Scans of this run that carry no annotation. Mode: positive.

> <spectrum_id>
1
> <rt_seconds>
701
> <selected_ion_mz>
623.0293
m/z,INTENSITY %
540.0056,100.0
623.0274,85.5
558.0122,43.8
477.9902,38.9
393.9652,21.9
475.9914,21.8
455.9927,20.7
415.9703,20.2
331.9544,19.7
413.9726,15.9

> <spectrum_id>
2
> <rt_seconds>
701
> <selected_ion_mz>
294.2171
m/z,INTENSITY %
249.1593,100.0
221.1650,47.1
125.0723,40.4
294.2177,33.9
247.1424,33.8
137.0703,15.4
254.2847,14.6
292.2043,13.1
250.1591,12.5
180.1002,11.0

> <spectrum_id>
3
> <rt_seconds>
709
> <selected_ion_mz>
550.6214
m/z,INTENSITY %
298.3448,100.0
140.0710,55.8
460.1669,54.6
282.2786,48.5
138.0541,47.9
123.0454,43.0
393.2133,43.0
423.2285,42.4
303.1927,41.8

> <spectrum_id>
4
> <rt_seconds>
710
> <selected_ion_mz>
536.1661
m/z,INTENSITY %
299.0604,100.0
167.0551,46.7
300.0593,28.2
344.9768,18.4
281.0496,14.3
301.0591,13.0
239.0964,11.1
225.0424,10.4
345.9789,9.1
415.0325,8.8

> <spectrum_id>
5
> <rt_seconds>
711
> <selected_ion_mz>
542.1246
m/z,INTENSITY %
542.1224,100.0
301.0607,21.4
300.0766,8.7
302.0551,8.2
299.0619,7.1
362.0282,7.1
225.0492,7.0
347.9679,6.0
226.0418,5.7
361.0170,5.1

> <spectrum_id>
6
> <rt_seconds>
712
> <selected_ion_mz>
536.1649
m/z,INTENSITY %
299.0630,100.0
167.0558,33.2
300.0635,22.3
344.9751,18.3
225.0428,13.0
301.0595,12.2
281.0519,11.0
359.0306,10.8
239.0942,9.1
149.0455,8.1

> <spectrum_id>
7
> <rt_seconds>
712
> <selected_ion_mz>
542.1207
m/z,INTENSITY %
542.1211,100.0
301.0598,13.6
303.0572,9.2
300.0650,8.3
302.0598,7.9
299.0637,5.8
149.0394,5.5
283.0450,5.4
346.9838,4.9
240.0917,4.5

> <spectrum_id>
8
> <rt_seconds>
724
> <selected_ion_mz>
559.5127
m/z,INTENSITY %
559.5140,100.0
557.4550,5.7
484.2631,5.0
118.0860,4.9
288.0770,4.9
205.0462,4.6
324.1291,4.6

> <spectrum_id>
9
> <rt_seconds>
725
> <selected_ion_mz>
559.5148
m/z,INTENSITY %
559.5176,100.0
107.0896,5.1
517.2846,4.6

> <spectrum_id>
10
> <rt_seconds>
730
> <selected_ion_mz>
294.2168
m/z,INTENSITY %
249.1582,100.0
294.2167,41.8
247.1436,37.5
221.1624,31.7
125.0727,28.9
193.1306,25.1
250.1556,13.1
137.0684,11.5
292.1982,11.2
134.0945,10.6

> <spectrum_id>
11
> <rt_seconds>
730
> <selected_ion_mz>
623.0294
m/z,INTENSITY %
540.0089,100.0
623.0281,81.4
477.9877,35.3
393.9702,25.1
558.0195,24.5
455.9964,16.4
413.9686,15.0
475.9923,15.0
331.9558,12.5
290.9322,11.4

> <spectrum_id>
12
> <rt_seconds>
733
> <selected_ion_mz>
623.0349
m/z,INTENSITY %
540.0048,100.0
623.0333,75.0
455.9848,34.6
558.0173,24.7
393.9744,23.8
475.9915,23.2
477.9858,22.9
415.9699,18.4
331.9553,16.4
541.0092,11.5

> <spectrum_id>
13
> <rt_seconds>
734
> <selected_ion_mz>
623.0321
m/z,INTENSITY %
623.0326,100.0
540.0076,67.8
477.9894,50.3
558.0238,37.0
393.9706,34.6
475.9996,21.7
413.9717,20.3
455.9846,15.5
541.0045,13.8
457.9799,12.5

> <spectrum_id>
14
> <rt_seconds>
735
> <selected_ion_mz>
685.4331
m/z,INTENSITY %
685.4311,100.0
176.0644,7.6
185.1272,6.5
246.0549,4.9
308.1803,4.9
253.0726,4.8
437.1891,4.8
295.1000,4.5
424.0852,4.5
275.0870,4.4

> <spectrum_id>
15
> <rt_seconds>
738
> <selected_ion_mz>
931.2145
m/z,INTENSITY %
929.2267,100.0
931.2284,83.7
355.0692,25.9
359.0680,18.2
357.0657,16.1
356.0697,13.0
358.0716,12.8
301.0576,12.7
359.0294,12.4
361.0295,10.6

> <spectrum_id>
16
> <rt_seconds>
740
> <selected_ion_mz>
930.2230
m/z,INTENSITY %
930.2261,100.0
357.0667,51.4
355.0710,42.6
373.0934,38.7
299.0638,36.3
356.0712,35.6
361.0233,30.7
359.0318,28.2
431.0887,24.1
358.0742,22.8

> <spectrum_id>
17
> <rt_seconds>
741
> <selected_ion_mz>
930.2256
m/z,INTENSITY %
930.2279,100.0
361.0214,43.0
356.0713,38.0
357.0692,36.8
355.0683,33.7
299.0594,31.1
359.0307,27.4
301.0595,26.2
225.0395,23.2
167.0563,19.7

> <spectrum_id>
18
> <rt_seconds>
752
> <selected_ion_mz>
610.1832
m/z,INTENSITY %
355.0706,100.0
299.0621,74.4
239.0929,74.0
167.0546,56.0
285.0112,55.5
356.0707,34.8
303.0251,27.9
357.0698,25.3
240.0953,22.9
373.0825,20.6

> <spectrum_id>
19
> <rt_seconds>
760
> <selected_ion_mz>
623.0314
m/z,INTENSITY %
540.0046,100.0
623.0352,75.0
477.9862,54.8
413.9758,34.1
393.9704,33.1
558.0181,31.7
541.0127,26.0
455.9901,24.9
331.9530,22.2
475.9996,19.1

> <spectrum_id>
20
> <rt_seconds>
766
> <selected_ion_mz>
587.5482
m/z,INTENSITY %
587.5458,100.0
230.0033,2.6
176.0493,2.5
177.0945,2.4
162.0494,2.4
161.0385,2.3
244.0709,2.2
293.2045,2.2
366.0992,2.1

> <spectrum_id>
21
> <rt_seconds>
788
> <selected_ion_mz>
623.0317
m/z,INTENSITY %
540.0070,100.0
623.0335,90.8
477.9901,36.0
558.0167,31.4
475.9944,23.0
393.9698,22.0
455.9891,18.2
415.9736,15.1
413.9777,14.8
541.0106,11.2

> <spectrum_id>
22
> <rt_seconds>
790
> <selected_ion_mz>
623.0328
m/z,INTENSITY %
623.0251,100.0
540.0049,91.7
477.9880,30.3
558.0166,29.0
393.9690,19.2
475.9936,18.9
455.9889,18.1
413.9789,13.9
415.9699,12.7
331.9515,10.8

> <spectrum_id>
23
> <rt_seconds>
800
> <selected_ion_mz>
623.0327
m/z,INTENSITY %
540.0063,100.0
623.0330,97.8
477.9902,40.0
558.0167,35.1
475.9937,22.6
393.9712,21.8
455.9866,20.0
415.9720,14.1
413.9772,13.9
541.0085,11.2

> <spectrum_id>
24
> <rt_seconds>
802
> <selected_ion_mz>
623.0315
m/z,INTENSITY %
540.0043,100.0
623.0277,95.0
477.9893,35.5
558.0165,30.6
475.9932,23.8
393.9708,20.6
455.9898,20.0
415.9739,16.8
413.9796,14.9
331.9554,12.3

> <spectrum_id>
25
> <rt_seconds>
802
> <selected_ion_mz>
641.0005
m/z,INTENSITY %
602.0179,100.0
622.0419,48.4
229.1548,24.3
217.1198,19.3
481.8943,17.1
491.0849,16.1
587.1884,16.1
130.0626,15.7
413.1732,14.9
244.0293,14.7

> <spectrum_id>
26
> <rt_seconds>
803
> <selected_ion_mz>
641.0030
m/z,INTENSITY %
602.0325,100.0
641.0118,36.7
348.1938,23.1
155.0869,21.2
582.0552,21.2
551.1398,18.6
353.1705,17.7
601.0625,17.4
623.0262,17.2
187.1046,16.9

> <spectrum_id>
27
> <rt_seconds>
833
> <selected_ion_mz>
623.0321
m/z,INTENSITY %
540.0057,100.0
623.0314,98.4
477.9893,37.8
558.0160,31.3
475.9944,22.0
393.9711,19.8
455.9876,19.0
415.9713,14.0
413.9764,13.6
331.9539,10.7

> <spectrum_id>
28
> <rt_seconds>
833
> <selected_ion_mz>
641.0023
m/z,INTENSITY %
602.0253,100.0
603.0202,22.2
640.9981,19.8
185.0436,16.3
277.0358,13.0
469.5221,13.0
454.1090,12.8
406.8102,12.0

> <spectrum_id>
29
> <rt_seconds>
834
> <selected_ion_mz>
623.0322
m/z,INTENSITY %
540.0062,100.0
623.0319,96.3
477.9892,37.7
558.0163,32.0
393.9700,23.1
475.9937,22.8
455.9881,20.6
413.9763,14.7
415.9719,12.6
541.0077,11.7

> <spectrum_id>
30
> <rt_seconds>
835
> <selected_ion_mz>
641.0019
m/z,INTENSITY %
602.0252,100.0
603.0281,51.6
115.0394,26.7
513.9100,24.0
517.0344,23.1
472.9098,22.9
367.2365,22.5
582.0125,21.7
549.8796,21.4
597.4962,20.5

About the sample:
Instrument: maXis
Study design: Monocultures and cocultures of the skin bacteria Cutibacterium acnes and Staphylococcus aureus were grown anaerobically in BHI medium with XAD16 resin. The study asks how coculture changes the secreted metabolite profile compared with monocultures and medium controls.
Run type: blank
Method: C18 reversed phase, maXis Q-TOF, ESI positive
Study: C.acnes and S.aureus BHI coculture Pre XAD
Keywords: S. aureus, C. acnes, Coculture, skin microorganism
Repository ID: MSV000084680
